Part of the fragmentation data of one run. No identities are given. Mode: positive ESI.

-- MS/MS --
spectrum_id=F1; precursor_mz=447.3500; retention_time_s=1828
99.0861=11%  141.0636=67%  289.0700=100%
307.1516=34%  388.3166=12%  402.2605=31%
429.3380=28%  430.2007=8%  431.1421=80%
447.3520=25%

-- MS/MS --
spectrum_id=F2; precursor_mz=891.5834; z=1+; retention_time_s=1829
506.3089=23%  507.2782=21%  607.2573=29%
706.7932=38%  770.5403=25%  804.7029=34%
833.6353=32%  861.7870=21%  873.6713=100%
874.7815=25%

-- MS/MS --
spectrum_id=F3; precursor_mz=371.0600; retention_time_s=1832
116.9681=15%  195.0359=100%  268.9497=9%
310.9969=10%  329.0074=11%  353.0436=5%
371.0545=6%

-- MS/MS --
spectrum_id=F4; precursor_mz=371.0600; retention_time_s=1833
128.9721=24%  147.0054=25%  194.9658=26%
241.0726=26%  259.1685=88%  294.9285=13%
311.0854=13%  328.9720=100%  353.0210=34%
355.0764=58%

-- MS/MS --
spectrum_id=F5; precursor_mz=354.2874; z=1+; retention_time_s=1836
103.0388=100%  175.0192=69%  266.9489=10%
309.2881=5%  336.2439=12%  337.1871=31%

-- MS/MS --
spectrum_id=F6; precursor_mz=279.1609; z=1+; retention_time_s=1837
149.0334=24%  167.0172=16%  205.0010=100%
219.1539=5%  223.2070=4%  243.1971=10%
261.2340=32%

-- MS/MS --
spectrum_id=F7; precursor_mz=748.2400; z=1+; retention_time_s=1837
184.0730=100%  463.2186=18%  465.2324=4%

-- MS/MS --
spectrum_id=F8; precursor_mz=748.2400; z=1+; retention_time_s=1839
184.0797=32%  237.0989=16%  357.1158=18%
371.1577=13%  372.1386=15%  373.1583=13%
563.5532=14%  605.5796=20%  685.2480=20%
730.5764=100%

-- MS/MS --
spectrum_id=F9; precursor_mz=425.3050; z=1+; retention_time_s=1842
267.1763=4%  301.2325=5%  313.2126=10%
323.2381=6%  341.2276=28%  369.2288=100%
370.0653=6%  384.2750=7%  407.3405=22%

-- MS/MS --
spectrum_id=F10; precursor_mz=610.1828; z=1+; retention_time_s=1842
149.0447=16%  221.0840=28%  239.0947=12%
281.0511=15%  285.0094=29%  299.0614=18%
355.0695=100%  400.9842=11%  415.0367=9%
418.9953=6%

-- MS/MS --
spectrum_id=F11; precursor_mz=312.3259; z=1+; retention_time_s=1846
183.1912=18%  252.0975=17%  253.1780=17%
254.1360=12%  267.1294=30%  270.1651=15%
276.3244=16%  284.3269=18%  294.2415=100%
295.2107=40%

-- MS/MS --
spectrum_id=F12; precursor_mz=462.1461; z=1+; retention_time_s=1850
399.3302=7%  417.2780=9%  444.3436=11%
445.1408=100%  446.0937=5%

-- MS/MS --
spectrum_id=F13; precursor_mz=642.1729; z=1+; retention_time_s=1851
431.0386=5%  563.1689=5%  579.1031=100%
596.9738=16%  599.4907=4%  624.4503=8%
625.4747=5%

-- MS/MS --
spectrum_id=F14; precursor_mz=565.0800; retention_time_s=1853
343.0499=9%  371.0658=100%  371.8614=7%
477.0287=29%  505.4786=10%  520.2767=10%
523.3411=6%  546.6689=34%  547.4361=33%
548.4066=11%

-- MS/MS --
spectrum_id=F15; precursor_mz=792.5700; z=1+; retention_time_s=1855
125.0011=5%  184.0730=100%  199.0203=5%
386.0923=5%  465.2363=17%  492.5559=5%
509.2014=18%  607.5591=25%  689.9600=5%
753.5810=5%

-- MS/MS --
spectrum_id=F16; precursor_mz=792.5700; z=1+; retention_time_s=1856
605.5524=15%  606.5398=16%  607.5515=100%
651.6217=8%  774.4814=10%

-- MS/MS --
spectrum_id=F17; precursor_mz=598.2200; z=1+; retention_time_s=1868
371.0555=11%  372.0930=11%  373.0739=31%
505.1165=8%  520.2607=9%  521.1279=100%
521.7323=5%

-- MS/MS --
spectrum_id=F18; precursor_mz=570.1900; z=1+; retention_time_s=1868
371.1533=13%  372.1961=11%  373.0945=21%
520.1491=8%  521.1398=100%  525.4311=6%
552.4676=11%  553.4426=8%

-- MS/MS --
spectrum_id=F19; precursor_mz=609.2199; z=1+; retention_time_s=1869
355.1037=36%  545.4852=43%  546.3810=41%
549.3040=37%  551.3113=48%  563.5486=58%
564.5258=36%  590.4896=62%  591.4674=100%
592.5172=36%

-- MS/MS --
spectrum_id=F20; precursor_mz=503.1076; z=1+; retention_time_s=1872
149.0448=100%  167.0553=19%  221.0841=19%
281.0511=58%  299.0618=72%  326.9657=13%
341.0176=14%  344.9761=44%  359.0286=18%
415.0366=38%

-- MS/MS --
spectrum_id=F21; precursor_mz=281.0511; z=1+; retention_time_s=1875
105.0106=12%  109.0872=5%  123.1540=6%
165.1858=5%  221.1132=38%  235.1273=12%
239.1934=8%  245.2082=21%  263.1788=100%
264.1432=7%

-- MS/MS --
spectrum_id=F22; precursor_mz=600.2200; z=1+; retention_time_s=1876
373.0945=18%  374.0575=9%  375.0481=17%
507.1284=4%  522.1683=12%  523.1161=100%

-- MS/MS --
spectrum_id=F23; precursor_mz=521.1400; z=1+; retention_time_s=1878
281.0308=23%  282.0568=13%  283.0198=31%
502.4241=5%  503.4264=7%  505.0962=100%

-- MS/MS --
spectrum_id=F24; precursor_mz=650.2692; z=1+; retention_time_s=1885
184.0260=16%  465.5185=47%  509.5510=17%
519.2318=50%  587.3999=27%  591.8742=24%
605.5208=58%  606.3068=17%  632.4282=100%
633.4886=19%

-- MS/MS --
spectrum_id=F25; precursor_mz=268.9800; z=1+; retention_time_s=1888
137.0565=6%  187.0543=6%  213.2029=10%
223.1887=5%  227.2156=5%  233.1898=18%
251.1573=100%  252.0150=5%

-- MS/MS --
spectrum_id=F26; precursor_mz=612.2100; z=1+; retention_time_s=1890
149.0446=28%  221.0841=35%  239.0936=17%
285.0096=27%  287.0062=17%  299.0618=23%
355.0699=63%  356.0703=38%  357.0672=100%
402.9825=20%

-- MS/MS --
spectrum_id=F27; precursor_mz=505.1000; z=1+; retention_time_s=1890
149.0448=100%  151.0416=27%  167.0552=20%
281.0512=26%  283.0481=31%  299.0618=34%
300.0629=14%  301.0590=38%  344.9755=15%
346.9743=36%

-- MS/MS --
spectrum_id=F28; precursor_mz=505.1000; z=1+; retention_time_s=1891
221.0274=16%  223.0420=10%  281.0414=65%
282.0514=39%  283.0195=100%  343.0839=22%
415.0743=7%  417.0451=58%  487.4297=14%
489.0317=26%

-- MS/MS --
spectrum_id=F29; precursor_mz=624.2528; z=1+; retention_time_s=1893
221.0919=28%  369.1673=22%  439.4079=58%
483.4566=29%  519.2716=41%  561.5627=51%
579.5170=36%  605.6096=32%  606.5586=100%
607.3331=44%

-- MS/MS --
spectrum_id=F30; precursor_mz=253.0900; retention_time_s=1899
151.0957=6%  175.1042=5%  179.1788=6%
193.0574=30%  195.0375=60%  197.1201=11%
207.0770=10%  210.9787=100%  217.1635=20%
235.1294=97%

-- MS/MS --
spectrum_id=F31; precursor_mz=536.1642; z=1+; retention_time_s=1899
149.0449=60%  167.0553=12%  221.0842=12%
223.0635=11%  281.0513=82%  299.0619=100%
341.0180=12%  344.9762=23%  359.0287=15%
415.0367=48%

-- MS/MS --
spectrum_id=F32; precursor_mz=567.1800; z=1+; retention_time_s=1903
184.0294=6%  223.0204=7%  299.0729=8%
300.0564=9%  503.7045=8%  507.4909=22%
509.3806=13%  521.9544=100%  548.4727=25%
549.4017=48%

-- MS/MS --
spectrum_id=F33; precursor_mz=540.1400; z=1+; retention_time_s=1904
283.1000=6%  477.3990=19%  479.4457=6%
494.4592=7%  495.4398=27%  507.1324=19%
522.9437=100%

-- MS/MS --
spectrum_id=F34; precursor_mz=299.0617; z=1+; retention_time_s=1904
92.0791=57%  97.0773=51%  109.1012=87%
151.0230=96%  217.1076=58%  243.1435=54%
246.2449=50%  249.0373=100%  257.9397=51%
280.2611=74%

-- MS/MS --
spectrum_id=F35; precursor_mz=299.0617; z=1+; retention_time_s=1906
199.1544=17%  217.1716=15%  239.2496=37%
240.9886=13%  253.2320=16%  254.1853=20%
263.2249=20%  281.2068=100%  282.1927=27%
283.0910=57%

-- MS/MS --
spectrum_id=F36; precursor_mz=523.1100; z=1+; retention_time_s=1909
223.0515=42%  225.0641=31%  281.0486=82%
282.0006=24%  283.0744=100%  297.0829=28%
299.1183=43%  504.4766=49%  505.2970=98%
507.1635=42%

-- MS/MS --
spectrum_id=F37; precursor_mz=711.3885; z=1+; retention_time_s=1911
597.4261=8%  613.6580=26%  623.5772=10%
625.4286=8%  648.7825=21%  652.5009=13%
653.3546=100%  666.5195=14%  693.3817=31%
694.1664=10%

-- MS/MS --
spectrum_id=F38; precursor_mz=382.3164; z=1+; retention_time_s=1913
103.0408=100%  175.0501=45%  323.1740=5%
324.3734=4%  337.1772=25%  364.3483=24%
365.3220=10%

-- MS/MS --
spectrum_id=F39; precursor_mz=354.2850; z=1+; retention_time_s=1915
103.0519=100%  175.0605=67%  266.9840=10%
309.2584=5%  336.3495=8%  337.2234=34%

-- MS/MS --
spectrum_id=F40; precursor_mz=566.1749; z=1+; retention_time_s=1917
223.0426=6%  281.1065=11%  297.1120=14%
299.0761=19%  372.0735=8%  435.3226=5%
468.4123=5%  489.2940=5%  521.0575=100%
548.5500=18%

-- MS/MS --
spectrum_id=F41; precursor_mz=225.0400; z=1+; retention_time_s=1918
123.0874=6%  165.0820=6%  179.2275=9%
183.0764=20%  189.0960=7%  197.2429=4%
207.0749=66%  208.9357=100%

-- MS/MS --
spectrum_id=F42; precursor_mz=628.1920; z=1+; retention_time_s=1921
203.2070=6%  269.2546=9%  341.2787=100%
342.2484=46%  371.0984=8%  489.1027=17%
505.1349=17%  565.4786=13%  610.5553=15%
611.5336=10%

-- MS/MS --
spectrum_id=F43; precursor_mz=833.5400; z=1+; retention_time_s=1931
149.0447=19%  184.0733=75%  207.9975=20%
219.1742=41%  221.0846=24%  281.0504=12%
299.0620=22%  355.0691=36%  356.0693=37%
746.4793=100%

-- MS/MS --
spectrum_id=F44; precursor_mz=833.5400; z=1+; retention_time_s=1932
207.9827=7%  281.0372=5%  355.0406=19%
356.0765=12%  648.6059=32%  649.5157=23%
736.6876=8%  746.5251=22%  747.6429=100%
815.5365=11%

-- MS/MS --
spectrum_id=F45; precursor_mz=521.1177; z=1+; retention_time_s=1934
207.0319=8%  223.0718=50%  281.0274=100%
283.1687=6%  297.0388=48%  298.9369=43%
502.5604=18%  503.2113=48%  504.1829=6%
505.2025=5%

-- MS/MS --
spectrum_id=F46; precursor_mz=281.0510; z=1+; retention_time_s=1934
123.1654=9%  153.0976=6%  183.1634=7%
221.1180=87%  222.0175=6%  225.0378=7%
235.2383=21%  245.2394=15%  263.2545=100%
264.2320=8%

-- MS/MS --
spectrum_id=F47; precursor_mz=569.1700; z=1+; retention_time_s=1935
337.3548=15%  372.1322=15%  506.4373=52%
508.7200=20%  511.3164=27%  520.2144=37%
523.3322=58%  524.4169=97%  551.3893=100%
552.2629=24%

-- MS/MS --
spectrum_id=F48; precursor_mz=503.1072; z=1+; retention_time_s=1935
149.0449=97%  167.0554=18%  221.0844=20%
281.0512=76%  299.0618=100%  326.9657=14%
341.0179=15%  344.9764=46%  359.0289=17%
415.0367=39%

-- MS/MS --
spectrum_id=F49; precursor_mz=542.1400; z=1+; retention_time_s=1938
461.2957=8%  478.5490=9%  479.3626=30%
495.3596=31%  496.6592=21%  497.4552=37%
507.4250=32%  523.5999=8%  524.3983=40%
525.3632=100%

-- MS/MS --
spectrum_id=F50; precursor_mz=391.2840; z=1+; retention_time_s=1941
113.0572=37%  148.9750=99%  166.9425=19%
261.0600=25%  279.1347=100%  373.3168=4%

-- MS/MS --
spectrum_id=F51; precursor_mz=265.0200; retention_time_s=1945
125.1217=7%  149.1064=9%  177.1320=9%
189.1920=7%  205.1914=6%  207.1423=9%
209.0732=6%  223.1404=11%  229.1885=14%
247.1585=100%

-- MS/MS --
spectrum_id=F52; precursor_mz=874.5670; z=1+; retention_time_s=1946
590.2930=10%  689.6526=100%  702.6376=19%
756.5786=22%  787.6311=27%  806.7109=11%
824.7089=20%  842.6287=29%  856.6816=62%
857.6909=9%

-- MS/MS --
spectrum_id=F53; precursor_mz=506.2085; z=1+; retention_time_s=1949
155.0728=21%  282.0313=19%  283.0486=27%
371.0815=72%  418.0509=13%  443.0562=21%
461.3155=100%  487.4045=23%  488.4080=42%
490.0729=83%

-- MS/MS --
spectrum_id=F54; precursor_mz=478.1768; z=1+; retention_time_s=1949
100.1121=100%  181.9335=52%  236.2687=56%
237.0039=64%  237.0826=77%  250.0225=59%
254.8066=55%  264.2244=59%  341.8191=58%
434.5034=52%

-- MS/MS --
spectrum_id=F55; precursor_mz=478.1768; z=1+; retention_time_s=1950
123.0826=7%  237.0505=62%  273.1566=7%
371.1245=53%  415.2138=9%  429.1237=11%
433.3825=100%  459.7046=13%  460.4377=46%
461.2138=94%

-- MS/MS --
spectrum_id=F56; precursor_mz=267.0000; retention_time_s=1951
123.1212=11%  169.0453=12%  207.1264=9%
209.1585=19%  211.0605=22%  221.2247=9%
231.1767=14%  239.1811=9%  249.0936=100%
250.3055=7%

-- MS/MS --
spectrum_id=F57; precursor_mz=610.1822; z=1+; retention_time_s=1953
149.0447=48%  221.0839=57%  239.0944=27%
266.9988=20%  281.0510=36%  285.0095=100%
299.0616=41%  355.0695=99%  400.9841=31%
418.9941=16%

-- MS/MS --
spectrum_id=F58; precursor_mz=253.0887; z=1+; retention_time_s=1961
151.1657=8%  169.1410=7%  193.1455=20%
195.0339=46%  197.1556=7%  207.2129=13%
210.0979=6%  211.0712=79%  217.2391=21%
235.1478=100%

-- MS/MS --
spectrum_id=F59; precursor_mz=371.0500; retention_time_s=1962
146.9476=5%  194.9470=8%  241.0412=5%
259.0993=16%  328.9500=32%  353.0673=7%
354.9771=100%

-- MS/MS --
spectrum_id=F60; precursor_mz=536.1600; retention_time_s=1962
149.0447=49%  167.0552=10%  221.0840=12%
223.0631=10%  281.0510=82%  299.0615=100%
341.0177=10%  344.9759=17%  359.0282=15%
415.0363=59%

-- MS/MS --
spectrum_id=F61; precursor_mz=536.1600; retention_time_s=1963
281.0476=23%  503.1299=37%  519.1437=100%

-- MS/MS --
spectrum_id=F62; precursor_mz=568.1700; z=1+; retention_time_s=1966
481.3082=17%  487.4464=17%  505.3699=90%
510.4070=9%  519.1486=18%  522.7524=47%
523.4774=100%  549.7438=11%  550.3951=31%
551.4512=25%

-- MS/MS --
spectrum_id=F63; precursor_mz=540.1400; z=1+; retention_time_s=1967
477.3980=12%  495.2541=11%  505.3507=4%
507.0991=7%  521.3439=4%  522.9726=100%

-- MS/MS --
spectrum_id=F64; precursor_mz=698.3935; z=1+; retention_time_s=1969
295.0486=30%  563.4333=24%  600.6055=100%
617.5338=33%  619.3962=22%  635.6078=21%
638.5576=26%  653.4547=22%  680.4424=91%
681.4447=43%

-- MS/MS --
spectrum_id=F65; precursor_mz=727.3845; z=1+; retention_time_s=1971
586.5208=4%  607.5088=6%  629.6821=38%
653.3794=4%  654.3464=35%  667.7988=4%
669.3662=100%  671.4115=5%  709.4376=14%

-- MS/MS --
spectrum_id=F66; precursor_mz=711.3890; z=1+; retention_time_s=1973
526.5099=5%  613.6031=9%  648.6863=4%
652.5026=6%  653.3358=100%  654.4684=6%
693.6157=13%

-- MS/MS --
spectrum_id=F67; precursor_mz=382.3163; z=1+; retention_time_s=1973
103.0754=100%  119.0711=4%  382.3148=12%

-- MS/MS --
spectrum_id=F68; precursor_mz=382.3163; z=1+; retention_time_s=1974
103.0806=100%  175.0781=46%  322.3112=7%
337.1793=19%  364.2625=26%  365.3680=10%

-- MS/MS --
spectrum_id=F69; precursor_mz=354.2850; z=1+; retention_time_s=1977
103.0474=100%  175.0499=70%  266.9514=14%
309.1315=6%  336.3787=11%  337.2219=34%

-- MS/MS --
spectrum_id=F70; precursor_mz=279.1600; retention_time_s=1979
148.9996=23%  167.0620=6%  205.0237=100%
261.2432=28%

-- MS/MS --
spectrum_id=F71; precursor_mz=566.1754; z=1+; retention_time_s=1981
281.1195=17%  297.1932=11%  299.0211=14%
372.0160=18%  506.3639=6%  507.6975=7%
521.0165=100%  521.6390=7%  548.1592=39%
549.4625=7%

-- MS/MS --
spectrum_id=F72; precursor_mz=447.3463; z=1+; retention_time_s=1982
85.0747=17%  141.0269=78%  148.9707=8%
288.1838=6%  289.1167=100%  307.0567=34%
389.0555=6%  391.1518=13%  429.2673=21%
430.9903=86%

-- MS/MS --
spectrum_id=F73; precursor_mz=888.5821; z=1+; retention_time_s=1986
361.2098=54%  385.2839=98%  485.2447=23%
505.3275=31%  510.2692=24%  703.5914=100%
801.5745=97%  825.6503=24%  870.6349=71%
871.6119=62%

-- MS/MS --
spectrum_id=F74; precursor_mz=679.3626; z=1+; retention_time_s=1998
292.0623=28%  489.3194=31%  494.4232=46%
605.5689=46%  606.3828=75%  619.6249=28%
621.3777=75%  634.6544=50%  660.5446=39%
661.5010=100%

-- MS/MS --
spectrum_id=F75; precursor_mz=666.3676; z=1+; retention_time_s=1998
223.0518=4%  271.2059=7%  279.1146=9%
335.1770=10%  433.1541=6%  453.1228=9%
509.1848=40%  565.2480=13%  621.3103=100%

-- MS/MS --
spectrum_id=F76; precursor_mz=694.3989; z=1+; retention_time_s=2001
184.0580=51%  509.4871=44%  551.6135=100%
621.3202=95%  631.6297=48%  636.5098=25%
649.6840=27%  675.5845=24%  676.4790=62%
677.5569=33%

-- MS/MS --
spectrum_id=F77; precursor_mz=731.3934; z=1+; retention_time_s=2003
183.9851=100%  445.1920=18%  481.3016=43%
590.6835=21%  633.5287=30%  668.4969=18%
671.4099=33%  673.5638=16%  712.9464=20%
713.6230=62%

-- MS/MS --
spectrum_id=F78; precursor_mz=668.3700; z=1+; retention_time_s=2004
280.1177=5%  336.1803=4%  454.1261=5%
455.1277=6%  510.1877=19%  511.1909=25%
567.2515=8%  622.3122=12%  623.3160=100%

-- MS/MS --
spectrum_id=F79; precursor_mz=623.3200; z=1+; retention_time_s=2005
147.1169=4%  148.1202=2%  244.9975=4%
295.1093=2%  377.0913=3%  378.0948=3%
433.1539=16%  434.1577=27%  435.1600=14%
623.3168=100%

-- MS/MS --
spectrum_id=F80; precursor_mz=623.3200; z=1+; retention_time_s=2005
352.2225=7%  377.1290=10%  378.1312=11%
433.2285=64%  434.2117=100%  435.2129=29%
454.1555=8%  510.2729=15%  566.3094=22%
567.3282=12%

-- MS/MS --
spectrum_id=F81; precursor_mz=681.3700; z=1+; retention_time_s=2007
539.4434=18%  617.6675=25%  618.3871=28%
621.3102=84%  622.3301=100%  624.7921=17%
636.3361=17%  662.5440=16%  663.5042=52%
664.4279=35%

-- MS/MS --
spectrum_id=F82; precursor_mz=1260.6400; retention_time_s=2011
856.4851=10%  931.9081=11%  950.7927=100%
1000.8055=10%  1173.4209=13%  1200.5503=12%
1201.5339=15%  1203.3561=13%  1225.0580=13%
1231.1707=21%

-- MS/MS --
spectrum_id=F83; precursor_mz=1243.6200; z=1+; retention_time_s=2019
335.2327=6%  510.5211=9%  621.3998=37%
622.4582=100%  623.4315=43%  823.6053=10%
880.7133=10%  947.3724=8%  1183.5435=9%
1225.5499=11%

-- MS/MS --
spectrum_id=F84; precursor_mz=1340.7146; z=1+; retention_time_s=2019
718.1338=6%  719.4095=69%  720.5121=100%
763.6466=7%  912.4877=8%  1204.6151=8%
1280.5562=8%  1296.8932=7%  1308.9207=9%
1318.6567=25%

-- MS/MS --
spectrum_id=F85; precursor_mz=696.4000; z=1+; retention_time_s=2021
511.5521=31%  572.6041=19%  609.4203=27%
615.6150=25%  621.3191=45%  622.5177=25%
623.3793=31%  633.4661=19%  651.5364=26%
678.3671=100%

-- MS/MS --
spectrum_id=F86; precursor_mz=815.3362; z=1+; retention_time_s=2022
184.0138=44%  195.0017=88%  196.0217=18%
337.2718=27%  629.6256=8%  630.6064=34%
631.6182=100%  675.6908=8%  797.6639=17%
798.6011=35%

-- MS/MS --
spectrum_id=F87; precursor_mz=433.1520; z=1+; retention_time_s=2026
215.1041=9%  223.0260=7%  244.9850=12%
279.0944=24%  321.0272=34%  377.0792=100%
377.8123=6%

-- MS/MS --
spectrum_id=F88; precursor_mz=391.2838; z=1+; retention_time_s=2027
113.0629=37%  148.9733=100%  166.9687=22%
260.9886=26%  279.1068=95%  373.3128=7%

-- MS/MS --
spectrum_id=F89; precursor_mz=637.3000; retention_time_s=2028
393.0865=7%  525.1795=28%  581.2426=100%
637.3051=39%

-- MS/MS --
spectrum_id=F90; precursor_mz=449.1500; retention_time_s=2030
147.1169=13%  163.0159=5%  260.9923=65%
269.1306=4%  337.0233=70%  393.0857=88%
449.1485=100%

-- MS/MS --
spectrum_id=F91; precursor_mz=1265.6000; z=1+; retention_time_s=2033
643.3655=56%  644.3468=100%  645.3359=59%

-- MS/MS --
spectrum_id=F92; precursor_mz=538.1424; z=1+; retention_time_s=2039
104.1070=61%  149.0448=93%  281.0507=66%
282.0517=28%  283.0482=77%  299.0616=90%
300.0620=41%  301.0587=100%  346.9739=32%
417.0342=73%

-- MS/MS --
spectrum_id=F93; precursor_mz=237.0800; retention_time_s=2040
116.9681=57%  134.9786=8%  195.0359=100%
237.0830=14%

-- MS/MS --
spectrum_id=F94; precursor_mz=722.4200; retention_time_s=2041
100.1121=100%  101.1154=27%  184.0731=16%
623.3153=5%

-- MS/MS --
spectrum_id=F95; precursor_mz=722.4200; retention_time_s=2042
183.9914=26%  478.3586=10%  496.3954=27%
537.5443=10%  621.3485=8%  622.4277=18%
623.3395=100%  677.4424=11%  704.5066=27%
705.5565=24%

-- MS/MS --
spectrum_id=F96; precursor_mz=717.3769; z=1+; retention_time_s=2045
184.0546=23%  576.5516=17%  610.5222=19%
619.6111=100%  654.6151=18%  657.6580=22%
659.5549=30%  672.5638=20%  699.6447=74%
700.6785=42%

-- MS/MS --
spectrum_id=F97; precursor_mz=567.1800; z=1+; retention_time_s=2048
282.0194=5%  504.1543=4%  510.2668=5%
511.3094=15%  521.2205=14%  522.1125=100%
522.7634=4%  549.3121=5%

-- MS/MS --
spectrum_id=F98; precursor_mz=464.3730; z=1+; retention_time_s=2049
100.1122=56%  123.0801=52%  125.0007=49%
149.0230=81%  171.1371=46%  184.0724=63%
336.0327=32%  391.0685=58%  429.6927=38%
447.1323=100%

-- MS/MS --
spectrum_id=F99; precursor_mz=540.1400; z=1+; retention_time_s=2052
283.1010=7%  477.3860=30%  482.3231=5%
494.4893=5%  495.3736=36%  504.4704=5%
507.2142=19%  522.2973=24%  523.1634=100%
524.0958=5%

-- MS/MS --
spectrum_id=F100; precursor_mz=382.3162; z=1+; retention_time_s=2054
103.0900=100%  175.0676=58%  336.3736=5%
337.2033=25%  364.3416=31%  365.3287=7%

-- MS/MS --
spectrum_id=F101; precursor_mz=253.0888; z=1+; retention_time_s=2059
123.0742=7%  179.1521=8%  193.0820=13%
194.9903=53%  197.0772=11%  207.1882=16%
210.9264=73%  217.1306=18%  235.1826=100%

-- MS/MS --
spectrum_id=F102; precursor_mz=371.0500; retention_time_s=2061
129.0620=20%  147.0112=15%  194.9955=24%
241.2420=18%  259.1562=52%  294.9708=10%
314.2042=15%  328.9981=100%  353.0211=24%
355.1074=57%

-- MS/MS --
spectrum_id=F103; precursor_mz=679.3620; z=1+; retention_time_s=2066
184.0074=13%  341.2958=15%  505.4238=11%
597.8524=11%  616.5223=25%  619.2391=20%
621.5277=20%  660.7311=43%  661.5169=100%
662.3651=25%

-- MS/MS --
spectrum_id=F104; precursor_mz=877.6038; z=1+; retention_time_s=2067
163.1116=11%  207.1737=5%  219.1739=100%
336.1914=45%  346.1759=6%  364.1865=11%

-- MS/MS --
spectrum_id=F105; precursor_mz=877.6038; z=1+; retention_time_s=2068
219.1180=35%  364.1405=28%  396.1781=43%
470.2156=67%  558.2969=33%  576.2807=100%
632.3112=41%  660.5170=9%  688.4005=24%
772.5505=17%

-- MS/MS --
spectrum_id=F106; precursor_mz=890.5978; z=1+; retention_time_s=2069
363.2642=14%  385.2234=12%  606.2861=27%
687.5928=11%  705.6012=100%  771.4832=16%
792.6323=20%  803.5159=58%  854.6580=13%
872.6301=42%

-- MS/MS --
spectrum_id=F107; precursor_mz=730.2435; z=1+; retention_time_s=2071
206.9762=8%  223.0152=19%  281.0040=18%
297.0718=17%  355.0690=39%  371.1055=62%
429.1211=96%  445.1631=100%  519.0988=10%
667.1381=44%

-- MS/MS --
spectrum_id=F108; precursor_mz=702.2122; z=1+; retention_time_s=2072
223.0430=17%  297.1263=21%  355.0546=37%
371.1846=50%  429.0966=53%  445.1117=100%
651.1503=10%  667.2404=74%  684.5352=18%
685.4868=13%

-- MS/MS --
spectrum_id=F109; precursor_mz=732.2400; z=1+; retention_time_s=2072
184.0788=59%  371.0550=44%  373.0732=47%
429.0643=59%  430.0807=57%  431.1071=91%
445.1550=51%  446.1124=40%  447.1225=100%
669.1749=81%

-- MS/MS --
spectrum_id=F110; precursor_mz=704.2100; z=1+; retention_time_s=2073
184.0957=43%  371.1323=17%  373.0901=24%
429.1008=14%  431.0717=42%  445.1737=13%
446.1537=25%  447.1440=41%  669.1072=100%
686.2383=27%

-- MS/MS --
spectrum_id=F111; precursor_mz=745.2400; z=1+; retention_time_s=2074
184.0346=100%  489.1616=37%  580.2133=32%
613.4559=32%  615.5660=34%  685.4475=55%
686.5439=48%  700.5442=32%  709.8147=35%
727.6219=74%

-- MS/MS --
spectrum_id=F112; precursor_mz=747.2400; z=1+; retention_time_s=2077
184.0777=100%  463.3765=14%  465.2527=8%
606.5988=10%  645.5292=9%  649.3839=36%
689.6636=8%  728.6620=9%  729.5532=30%
730.5996=23%

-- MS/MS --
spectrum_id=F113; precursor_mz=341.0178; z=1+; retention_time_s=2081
267.0154=9%  281.3288=17%  285.2925=8%
299.2818=7%  305.3170=38%  322.3619=12%
323.3298=100%  324.3474=13%  325.0714=72%
326.0797=19%

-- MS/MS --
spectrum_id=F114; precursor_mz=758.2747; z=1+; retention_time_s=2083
183.9770=100%  280.9917=89%  340.9519=20%
355.1204=16%  429.0349=45%  503.1014=64%
617.4972=27%  698.5872=38%  699.5837=13%
740.3575=33%

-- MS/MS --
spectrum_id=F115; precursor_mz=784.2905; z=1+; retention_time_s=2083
100.1122=67%  184.0732=100%  185.0768=9%
207.9978=26%  577.5194=6%

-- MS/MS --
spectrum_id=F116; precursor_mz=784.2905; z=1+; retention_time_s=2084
183.9866=56%  208.0386=24%  421.2781=36%
577.5458=18%  599.5433=100%  643.5920=61%
697.5238=29%  724.6921=37%  725.6398=26%
766.7080=48%

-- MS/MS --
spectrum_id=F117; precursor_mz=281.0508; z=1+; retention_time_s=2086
254.9623=1%  265.0197=13%  266.9991=3%
281.0513=100%

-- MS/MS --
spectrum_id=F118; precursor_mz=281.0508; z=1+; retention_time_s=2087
123.0828=7%  151.1207=8%  169.0471=7%
179.2148=7%  183.1105=6%  211.0431=9%
221.2018=8%  223.0580=6%  245.1962=21%
263.1845=100%

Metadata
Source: Mus musculus
MS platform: LTQ Orbitrap Velos
Preparation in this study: MPLEx chloroform/methanol extraction of homogenized lung; lipid (organic) phase analyzed by LC-MS/MS on LTQ Orbitrap Velos, positive mode.
Sample: time: 1 days; method: lipidomics LC-MS/MS positive mode, LTQ Orbitrap Velos; material: lung
Title: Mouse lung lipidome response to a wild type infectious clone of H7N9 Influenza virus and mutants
